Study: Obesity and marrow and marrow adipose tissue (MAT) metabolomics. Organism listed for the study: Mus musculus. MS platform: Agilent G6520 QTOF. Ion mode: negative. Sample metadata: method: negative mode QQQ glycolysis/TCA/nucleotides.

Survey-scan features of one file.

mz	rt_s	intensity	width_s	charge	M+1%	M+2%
168.991	1077	2.8e3	14	-	-	-
346.993	1078	5.5e3	10	1	11	49
199.001	1078	5.1e3	12	-	-	-
601.057	1078	3.3e3	8	1	17	-
252.916	1079	6.8e3	12	-	-	-
444.989	1079	3.7e3	11	1	24	-
444.909	1082	3.0e3	6	1	30	-
288.951	1083	3.1e4	5	1	15	10
366.928	1083	1.1e4	5	1	18	17
287.955	1083	7.9e3	4	-	-	-
198.955	1083	4.3e3	8	-	-	-
270.942	1084	5.3e3	7	-	-	-
161.010	1084	4.7e3	6	-	-	-
364.891	1089	4.4e3	13	-	-	-
210.934	1090	8.2e3	17	-	-	-
233.926	1090	4.9e3	14	-	-	-
162.840	1090	3.7e3	13	-	-	-
232.926	1091	2.9e4	15	-	-	-
286.914	1091	1.9e4	15	-	-	-
310.903	1091	4.1e3	14	1	33	-
325.021	1091	3.7e3	12	1	19	50
208.936	1092	1.8e4	16	-	-	-
288.923	1092	9.9e3	6	-	-	-
292.894	1093	4.6e3	13	-	-	-
234.924	1093	4.2e3	16	-	-	-
160.843	1093	3.6e3	13	-	-	-
197.809	1093	3.0e3	14	-	-	-
165.020	1101	4.4e3	14	-	-	-
561.981	1102	5.6e3	10	1	31	22
121.031	1102	4.2e3	14	1	13	-
346.059	1103	6.1e5	11	1	13	2
693.123	1103	1.1e5	8	1	27	6
424.036	1103	3.6e4	9	1	18	8
361.077	1103	2.6e4	11	-	-	-
502.014	1103	2.0e4	9	1	25	11
404.017	1103	1.3e4	13	-	-	-
406.021	1103	1.2e4	11	1	21	8
715.104	1103	9.7e3	9	1	30	-
708.141	1103	9.4e3	8	1	14	5
368.040	1103	7.1e3	11	1	15	-
